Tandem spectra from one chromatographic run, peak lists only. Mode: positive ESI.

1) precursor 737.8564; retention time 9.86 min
117.0910 210
157.1081 171
175.1342 164
313.2006 224
351.2271 181
380.2495 359
380.7514 182
389.2570 307
409.2711 682
409.7740 289
438.2912 999
438.7964 310
447.2968 406
467.3167 550
467.8151 260
496.3333 456
496.8391 211
497.3361 144
505.3414 231
525.3566 514
525.8596 340
554.3814 247
554.8790 184
563.3804 228
583.3956 290
583.8995 173
612.4137 160
621.4227 150

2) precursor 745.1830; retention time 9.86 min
115.0769 12
117.0937 28
157.1042 20
175.1345 24
186.1266 21
233.1838 15
262.1339 13
313.2056 13
371.2465 22
380.2516 13
389.2531 15
409.2713 31
438.2918 24
438.7912 15
447.2959 12
467.3098 39
467.8161 18
496.3375 25
505.3364 17
525.3548 23
525.8614 12
554.3719 20
563.3878 12
583.4029 14
621.4094 16
680.4703 14
737.5061 25
745.1843 999

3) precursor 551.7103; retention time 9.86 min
174.0743 114
203.0973 91
232.1088 57
249.0681 74
251.0614 57
305.0993 70
307.1104 58
551.7116 999

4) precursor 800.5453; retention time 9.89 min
81.0330 60
99.0835 60
115.0775 116
117.0923 205
157.1246 72
175.1350 224
233.1773 145
313.2019 85
389.2534 189
447.2922 152
448.3014 74
505.3381 279
561.3657 66
563.3826 233
619.4121 55
621.4272 209
622.4282 64
679.4670 175
680.4680 64
737.5085 111
738.5199 70
744.8481 527
745.1830 846
745.5191 769
745.8578 275
746.1913 124
795.5471 140
800.5435 999

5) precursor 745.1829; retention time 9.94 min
117.0923 51
157.1245 15
175.1362 27
262.2575 56
263.2629 17
313.2008 12
337.1078 16
380.2462 17
389.2550 16
409.7701 17
438.2895 31
438.7945 27
447.3027 18
467.3168 31
467.8142 22
496.3301 31
505.3343 15
525.3570 29
544.5145 15
554.3767 19
554.8727 15
562.5306 13
563.3923 13
621.4238 13
679.4657 19
680.4711 17
737.4988 28
745.1835 999

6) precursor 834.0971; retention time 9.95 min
99.0822 212
115.0776 325
117.0927 824
157.1077 386
157.1262 233
175.1357 598
186.1262 436
206.1420 190
215.1450 199
233.1788 437
313.2021 217
331.2130 296
387.2363 163
389.2533 900
445.2815 197
447.2963 999
448.3014 205
503.3244 214
505.3421 680
506.3414 161
563.3831 729
564.3859 251
621.4250 698
622.4268 286
679.4680 717
737.5106 671
738.5182 221
795.5535 347

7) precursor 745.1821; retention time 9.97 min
108.0877 12
115.0769 13
117.0917 21
175.1349 14
186.1266 20
215.1520 12
232.1174 15
233.1108 12
262.2583 36
409.2695 35
438.2917 37
438.7906 14
447.2944 16
467.3163 27
496.3295 29
505.3381 20
525.3527 38
525.8572 16
544.5087 24
554.3782 25
554.8821 12
562.5295 15
563.3855 16
583.3974 13
584.4129 12
621.4236 26
679.4628 26
745.1835 999

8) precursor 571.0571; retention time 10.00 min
117.0934 11
174.0743 39
175.0717 18
203.0940 15
204.0926 13
205.0968 11
207.0178 11
211.0320 16
232.1153 22
249.0447 19
249.0674 28
251.0565 15
261.1395 20
290.1628 20
305.0883 12
337.1023 15
365.1417 16
389.2573 16
423.1858 12
447.2996 29
448.2947 11
481.2275 19
483.2314 12
505.3409 35
525.3453 12
539.2776 17
563.3819 11
571.0571 999

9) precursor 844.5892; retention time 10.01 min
99.0806 10
117.0944 14
157.1239 6
175.1343 11
186.1284 19
215.1674 5
233.1757 11
244.1747 9
273.1910 7
313.1995 7
331.2150 10
371.2379 6
389.2623 15
447.2926 12
448.3028 9
505.3393 20
563.3826 16
621.4257 17
622.4332 6
679.4645 17
680.4666 6
737.5064 16
738.5113 6
795.5541 7
844.5870 999

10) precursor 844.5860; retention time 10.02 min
99.0816 7
117.0937 17
175.1352 7
186.1261 12
206.1422 5
233.1808 9
273.1879 6
313.1995 5
371.2415 5
389.2562 18
447.2998 19
505.3408 16
506.3378 6
563.3783 12
564.3844 6
621.4243 14
622.4299 7
679.4598 7
680.4719 7
737.5092 16
738.5084 6
795.5508 10
842.5703 7
844.5867 999

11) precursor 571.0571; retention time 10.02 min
160.9759 21
174.0749 48
183.0759 12
203.0967 43
204.0930 14
209.0346 16
232.1213 26
233.1119 23
247.0530 24
249.0545 15
261.1392 17
262.1399 20
263.1255 12
291.1565 12
307.1099 22
331.2110 12
365.1421 22
380.2488 11
389.2484 14
423.1893 12
481.2220 11
505.3402 34
540.2755 11
563.3776 19
571.0561 999

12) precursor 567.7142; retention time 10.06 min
99.0821 356
115.0804 235
117.0928 329
155.0801 519
174.0772 513
175.0727 619
203.0969 685
204.0988 386
232.1161 607
233.1185 383
247.0515 284
249.0647 386
251.0590 260
261.1353 260
282.2867 643
290.1613 413
310.3145 999
380.7493 263
467.3151 269
481.2315 365
483.2307 269
505.3398 238
564.3867 401

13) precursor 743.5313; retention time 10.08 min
108.0862 319
117.0926 765
175.1396 364
186.1234 414
232.1166 398
233.1782 354
261.1404 598
262.2561 341
371.2394 392
380.2557 461
409.2727 999
438.2849 440
438.7903 316
447.2896 443
467.3062 591
468.3317 307
496.3335 319
505.3385 477
525.3605 502
525.8564 455
554.3731 493
563.3813 322
583.4009 376
583.9070 455
612.4171 367
621.4265 458
679.4816 332
737.5195 354

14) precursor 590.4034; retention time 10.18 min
115.0760 10
117.0920 8
174.0764 49
186.1287 10
203.0974 15
209.0379 10
232.1171 11
233.1110 18
249.0662 8
251.0578 12
261.1387 13
307.1099 14
328.1880 8
329.6886 8
347.1419 8
351.2394 10
380.2513 12
389.2536 8
409.2694 11
447.2980 11
467.3091 12
481.2376 12
496.3316 8
505.3379 19
539.2726 8
563.3792 15
588.7159 11
590.4020 999

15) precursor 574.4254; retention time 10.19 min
79.0667 224
87.0454 513
99.0815 334
108.0871 999
115.0779 433
117.0926 828
118.0976 124
137.1072 417
157.1232 490
166.1284 157
175.1353 692
195.1527 101
233.1790 291
255.1575 110
273.1695 114
313.1997 233
331.2110 279
371.2439 122
387.2375 237
389.2549 710
429.2892 128
445.2824 172
447.2961 559
448.2992 192
505.3405 622
506.3391 134
561.3626 138
563.3821 440

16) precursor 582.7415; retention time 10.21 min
115.0759 260
117.0928 552
157.1060 311
175.1351 282
233.1796 269
313.1995 304
331.2142 521
351.2297 469
371.2441 329
380.2494 466
389.2526 999
390.2588 250
408.2616 228
409.2715 800
409.7724 432
429.2849 267
438.2920 708
438.7921 521
447.2970 983
448.2996 390
467.3098 715
467.8064 228
496.3348 433
496.8372 255
505.3411 739
525.3513 283
563.3834 391
580.3749 236

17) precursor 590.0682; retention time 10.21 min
117.0908 11
155.0810 15
174.0750 28
175.0729 12
175.1387 8
203.0940 31
204.0923 12
232.1178 13
249.0652 35
261.1379 13
262.1349 8
307.1070 17
328.1814 9
365.1511 12
389.2515 21
409.2640 8
423.1896 8
438.2924 11
447.2937 16
481.2308 11
505.3456 11
539.2782 12
563.3834 21
590.0687 999

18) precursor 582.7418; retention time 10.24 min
117.0918 545
175.1351 393
233.1755 283
255.1571 238
313.2016 422
331.2143 382
342.2213 258
351.2286 696
351.7301 194
371.2438 590
380.2490 750
380.7539 341
389.2541 988
409.2687 999
409.7728 387
429.2896 256
437.2842 193
438.2903 788
438.7883 516
447.2979 934
467.3137 866
467.8135 241
496.3322 467
496.8347 261
505.3424 624
525.3550 262
563.3802 308
579.3588 239

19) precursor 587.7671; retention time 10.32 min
99.0806 534
108.0887 390
115.0787 454
117.0903 999
157.1244 362
174.0737 304
175.0753 246
175.1328 778
203.0901 224
261.1385 349
365.1430 263
389.2598 246
447.2970 338
558.0190 814
586.0467 296

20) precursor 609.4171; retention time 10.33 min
155.0796 27
174.0732 36
175.0735 14
203.0935 20
261.1142 15
261.1386 15
291.1519 15
380.2492 21
389.2581 24
447.2983 15
609.4152 999

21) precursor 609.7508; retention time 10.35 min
117.0943 13
175.1366 12
203.0927 17
251.0713 13
313.2001 17
380.2428 12
389.2464 12
409.7672 14
429.2887 12
438.2906 17
447.2955 19
467.3091 12
467.8189 16
505.3476 14
563.3975 13
564.3825 14
609.7502 999

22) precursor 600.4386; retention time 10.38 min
117.0931 470
175.1357 569
233.1774 310
313.2013 471
331.2112 205
342.2241 251
351.2274 434
371.2420 350
379.2374 245
380.2487 720
380.7493 315
389.2543 881
390.2600 270
400.2652 293
409.2714 845
409.7705 236
437.2807 265
438.2921 866
438.7906 347
445.2769 251
447.2936 999
467.3127 664
467.8139 235
496.3322 446
496.8326 278
505.3386 505
525.3567 321
563.3813 286

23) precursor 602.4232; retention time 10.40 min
115.0779 262
117.0922 431
175.1353 393
313.2029 307
322.2044 224
331.2126 334
351.2276 301
371.2436 254
380.2494 640
380.7530 325
389.2526 703
409.2697 892
409.7705 208
429.2869 269
438.2910 999
438.7924 373
445.2826 244
447.2976 922
467.3141 656
467.8150 407
487.3251 214
496.3336 443
496.8356 264
503.3230 209
505.3380 428
525.3517 359
554.3803 251
563.3793 419

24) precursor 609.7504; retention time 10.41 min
117.0924 10
157.1219 7
174.0737 15
175.1330 11
203.0957 18
209.0321 12
232.1166 20
233.1146 7
249.0625 13
251.0625 7
261.1360 15
290.1585 8
307.1103 8
313.2004 10
371.2437 9
380.2516 8
389.2542 12
438.2952 10
445.2853 7
447.2966 21
467.3073 7
503.3240 9
505.3382 27
506.3380 7
525.3570 8
539.2716 7
563.3826 16
609.7499 999

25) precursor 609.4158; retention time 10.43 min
154.0577 8
155.0794 13
174.0751 31
175.0689 8
203.0941 24
204.0947 11
232.1161 30
233.1166 9
247.0523 10
249.0650 10
261.1360 13
307.1087 9
331.2131 11
365.1468 9
380.2462 12
389.2519 21
409.2711 13
438.2919 11
445.2820 8
447.2958 26
448.3031 9
467.3178 11
481.2311 10
496.3338 13
505.3448 14
506.3418 8
563.3779 13
609.4152 999

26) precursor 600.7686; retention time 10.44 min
117.0914 452
175.1356 355
186.1273 283
233.1759 188
313.1997 374
331.2102 377
342.2219 304
351.2290 485
371.2431 301
380.2499 791
380.7500 230
389.2537 696
408.2620 186
409.2697 999
409.7742 320
438.2924 797
438.7934 367
447.2970 931
448.3037 240
467.3126 658
467.8134 324
487.3280 200
496.3336 617
496.8345 240
505.3364 509
525.3536 308
554.3749 226
563.3824 367

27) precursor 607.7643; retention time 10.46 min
155.0816 738
174.0745 865
175.0716 513
175.1336 291
186.1282 255
203.0961 781
204.0952 252
209.0360 255
232.1143 999
233.1132 253
249.0645 448
261.1371 664
262.1355 334
290.1549 342
331.2148 327
365.1539 306
371.2449 309
380.2519 320
389.2434 276
409.2717 368
438.2926 508
447.2962 719
467.3067 356
467.8189 245
505.3361 571
539.2725 327
563.3824 558
597.3176 281

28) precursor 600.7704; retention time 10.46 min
117.0923 426
175.1339 330
186.1249 261
313.2019 563
322.2048 218
331.2104 356
342.2225 308
351.2312 295
371.2442 413
380.2487 823
380.7465 362
389.2559 989
390.2595 245
409.2691 999
409.7723 476
429.2834 213
438.2909 864
438.7939 458
447.2956 861
448.2975 333
467.3117 717
467.8104 342
496.3322 582
496.8327 278
505.3373 641
525.3539 447
554.3739 262
563.3771 349

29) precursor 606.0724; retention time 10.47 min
117.0934 735
155.0813 592
174.0731 867
203.0958 834
204.0925 574
232.1157 780
313.2027 446
331.2113 519
351.2284 613
351.7318 388
380.2480 477
389.2513 999
409.2697 828
409.7680 508
410.2687 391
438.2889 563
438.7938 462
439.2941 403
447.2970 974
448.2982 574
467.3132 489
467.8165 575
496.3328 424
496.8348 507
497.3362 380
505.3372 795
563.3834 464
603.4135 394

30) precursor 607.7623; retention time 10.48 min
99.0800 281
117.0910 582
155.0802 413
157.1228 250
174.0740 997
175.0742 348
175.1340 296
203.0936 909
204.0935 298
232.1157 999
233.1156 394
249.0686 363
261.1287 344
290.1612 386
331.2136 380
365.1497 363
380.2507 304
389.2529 590
409.2791 311
438.2918 292
447.2965 688
467.3152 267
481.2406 394
505.3424 340
525.3572 309
525.8550 259
563.3793 346
597.3152 265

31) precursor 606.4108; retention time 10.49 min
117.0927 999
155.0824 448
174.0743 942
186.1272 305
203.0968 852
209.0338 325
232.1159 578
233.1090 404
249.0681 481
261.1360 588
307.1078 294
313.2032 437
331.2130 292
371.2438 432
380.2533 448
389.2585 749
409.2689 534
438.2921 707
438.7929 692
447.2964 674
448.3033 364
467.3147 507
467.8158 714
496.3399 358
505.3383 720
525.3612 393
563.3796 722
604.4183 285

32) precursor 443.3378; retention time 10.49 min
259.0359 51
315.1014 50
399.2387 54
441.3267 80
443.3372 999

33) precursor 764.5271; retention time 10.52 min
117.0928 37
155.0813 38
174.0744 30
175.1349 35
203.1012 29
215.1547 46
232.1171 57
261.1359 31
290.1623 34
389.2512 29
438.2845 43
467.3169 37
467.8145 32
495.3281 31
496.3356 65
505.3356 40
525.3504 57
554.3818 75
563.3778 39
621.4192 52
679.4627 41
737.4999 32
764.5278 999

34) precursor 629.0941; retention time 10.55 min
99.0821 20
115.0771 23
117.0921 21
174.0727 32
175.1358 16
249.0624 16
261.1358 18
286.8873 31
365.1414 17
371.2379 14
409.2670 15
438.2830 18
445.2770 18
447.2964 35
466.8032 16
467.3097 20
503.3204 18
505.3372 29
554.3759 18
563.3768 15
603.4247 16
621.4195 38
629.0972 999

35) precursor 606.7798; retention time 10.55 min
87.0443 426
99.0840 232
108.0876 228
115.0766 174
117.0935 999
118.0959 255
155.0846 203
157.1221 426
174.0698 327
175.0699 322
175.1351 496
203.0947 275
204.0939 388
232.1144 334
233.1150 331
233.1756 325
261.1377 535
331.2095 187
380.2517 207
389.2564 259
409.2723 230
447.3013 266
467.3054 415
468.8135 225
505.3488 286
525.3599 178
563.3876 241

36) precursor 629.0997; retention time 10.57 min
115.0772 18
117.0940 16
175.1348 12
203.0931 10
232.1184 16
233.1126 11
262.1329 10
313.2014 14
331.2152 9
351.2270 10
380.2494 15
389.2529 21
409.2584 9
438.2932 11
438.7904 19
447.2988 33
448.3002 14
467.3158 21
467.8115 13
481.2337 9
496.3384 9
503.3194 14
505.3336 19
554.8748 11
563.3808 24
621.4280 17
627.4214 10
629.0979 999

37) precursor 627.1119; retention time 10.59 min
115.0784 70
117.0923 90
155.0812 75
157.1061 54
174.0734 125
175.0700 86
175.1320 64
186.1242 50
203.0935 78
204.0916 49
232.1167 115
249.0654 52
313.2037 51
387.2358 52
389.2526 148
409.2700 54
438.2848 111
447.2992 143
467.3187 97
505.3372 75
525.3518 57
542.0139 127
563.3793 140
621.4214 135
623.0333 104
624.0375 999
624.3885 66
625.0385 172

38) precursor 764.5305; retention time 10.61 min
115.0768 29
117.0938 89
155.0806 29
175.1337 44
232.1172 44
233.1753 27
261.1409 29
313.2036 36
380.2460 46
389.2538 48
409.2727 81
409.7751 40
429.2884 38
447.2899 33
467.3109 39
496.3304 55
505.3073 38
505.3412 33
525.3557 79
525.8524 54
554.3770 56
563.3771 29
583.9095 42
621.4163 30
661.4539 29
679.4612 49
737.5043 59
764.5323 999

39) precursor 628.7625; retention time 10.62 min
115.0775 9
117.0939 9
174.0720 20
175.1352 13
203.0919 20
232.1165 28
233.1113 9
233.1778 10
249.0666 9
261.1387 8
313.2017 9
351.2301 9
371.2455 9
380.2474 13
389.2527 17
409.2711 16
438.2910 23
438.7930 8
447.2955 30
467.3084 8
496.3333 8
496.8328 10
505.3378 24
525.3573 14
539.2729 8
563.3821 16
621.4223 21
628.7636 999

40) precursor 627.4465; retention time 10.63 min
117.0927 167
155.0786 218
157.1207 109
174.0746 406
175.0716 130
203.0942 311
204.0928 103
232.1156 248
233.1124 147
249.0667 97
261.1372 200
313.1949 96
371.2374 96
380.2497 197
389.2551 303
409.2754 189
438.2896 179
447.2960 402
467.3107 311
496.3297 109
505.3358 297
506.3423 119
525.3539 135
542.0200 117
563.3819 290
621.4291 260
624.0379 999
625.0412 223

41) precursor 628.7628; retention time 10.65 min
117.0917 12
155.0805 14
174.0751 28
175.0712 11
186.1256 11
203.0954 16
232.1178 15
233.1104 9
249.0638 9
261.1349 11
313.2014 15
342.2218 10
351.2237 11
365.1485 12
380.2471 20
389.2556 23
409.2706 14
409.7711 12
438.2899 17
447.2987 34
467.3124 13
496.3276 17
496.8341 11
505.3372 30
563.3804 20
621.4187 26
622.4234 10
628.7621 999

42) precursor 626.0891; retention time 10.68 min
540.0074 58
541.0138 89
622.0339 89
623.0352 999
624.0381 168

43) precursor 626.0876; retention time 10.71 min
541.0145 92
622.0321 104
623.0357 999
624.0380 182

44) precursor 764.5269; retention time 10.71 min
117.0950 36
175.1350 50
203.0957 40
232.1165 37
233.1124 38
351.2286 58
380.2436 37
389.2549 49
409.2686 58
438.2879 61
438.7862 55
447.3006 50
467.3199 67
496.3356 65
496.8311 45
505.3349 47
525.3524 73
525.8594 63
554.3715 66
563.3801 49
583.3806 29
597.3224 31
612.9181 37
641.9407 30
679.4568 45
737.5044 46
738.5145 30
764.5280 999

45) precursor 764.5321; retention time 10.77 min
115.0757 27
117.0906 44
175.1322 38
203.0931 27
204.0957 28
233.1149 24
291.2185 23
331.2092 29
342.7263 23
371.2393 31
389.2609 29
409.2657 63
409.7772 40
438.2914 51
438.7950 23
447.2996 36
467.3089 69
496.3322 55
496.8341 40
525.3527 49
525.8562 41
554.3744 64
554.8732 35
563.3855 36
621.4088 27
661.9554 25
679.4545 27
764.5286 999

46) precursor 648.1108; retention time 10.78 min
115.0758 14
117.0925 17
174.0726 26
175.0663 12
175.1337 13
204.0932 15
232.1148 20
233.1175 13
251.0573 14
331.2165 15
337.1073 186
338.1133 14
351.7199 12
380.2512 15
387.2410 13
389.2548 19
409.2703 28
438.2845 11
438.7960 11
447.2965 33
467.3077 35
505.3437 14
561.3628 15
563.3800 18
564.3975 12
621.4234 24
622.4207 12
648.1084 999

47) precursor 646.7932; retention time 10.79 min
99.0829 177
117.0922 290
157.1239 276
186.1279 156
203.0957 256
215.1439 166
232.1141 251
313.2039 200
337.1064 999
338.1158 149
351.2252 203
371.2442 189
380.2457 189
389.2574 273
409.2701 389
438.2883 354
447.2923 197
467.3130 512
467.8133 209
496.3285 156
496.8381 186
505.3422 389
563.3793 254
564.3888 153
619.3959 139
621.4119 324

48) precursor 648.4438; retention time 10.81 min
117.0924 24
174.0726 16
175.1351 13
232.1102 16
233.1174 11
255.1596 11
337.1082 138
338.1122 20
351.2220 13
371.2445 16
380.2504 38
389.2526 31
409.2681 11
409.7760 11
438.2881 31
447.2978 26
448.2995 14
467.3142 27
496.3300 16
496.8354 15
505.3365 36
525.3500 16
554.3790 13
563.3818 28
583.3958 12
621.4211 25
622.4254 11
648.4438 999

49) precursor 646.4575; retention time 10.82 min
117.0934 565
157.1030 382
175.0699 350
175.1321 366
186.1273 328
203.0941 330
232.1156 639
261.1357 305
331.2140 371
337.1062 825
380.2477 719
380.7518 440
389.2529 626
409.2701 888
438.2899 886
438.7939 463
447.2943 843
448.3040 332
467.3103 561
496.3264 541
496.8279 305
505.3366 999
506.3418 326
525.3544 597
563.3849 538
564.3821 470
621.4200 814
622.4278 421

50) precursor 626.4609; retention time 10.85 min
117.0908 55
175.1345 51
541.0115 84
623.0349 999
623.3848 40
624.0374 246

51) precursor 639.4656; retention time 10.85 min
117.0925 465
175.1348 352
186.1247 313
233.1770 263
351.2291 379
371.2409 237
380.2487 729
380.7509 214
389.2509 789
409.2699 947
409.7668 307
429.2883 216
438.2895 999
438.7921 371
445.2783 216
447.2962 840
467.3115 891
467.8144 408
468.3171 228
496.3336 570
496.8367 342
503.3281 306
505.3366 549
525.3550 486
525.8575 213
554.3755 231
563.3755 397
621.4210 388

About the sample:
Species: Homo sapiens
Acquired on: maXis
Preparation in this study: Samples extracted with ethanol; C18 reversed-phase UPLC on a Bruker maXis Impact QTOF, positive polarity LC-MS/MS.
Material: skin swab
Method: C18 RP-UPLC maXis Impact positive mode
Clinical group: healthy late preterm infant
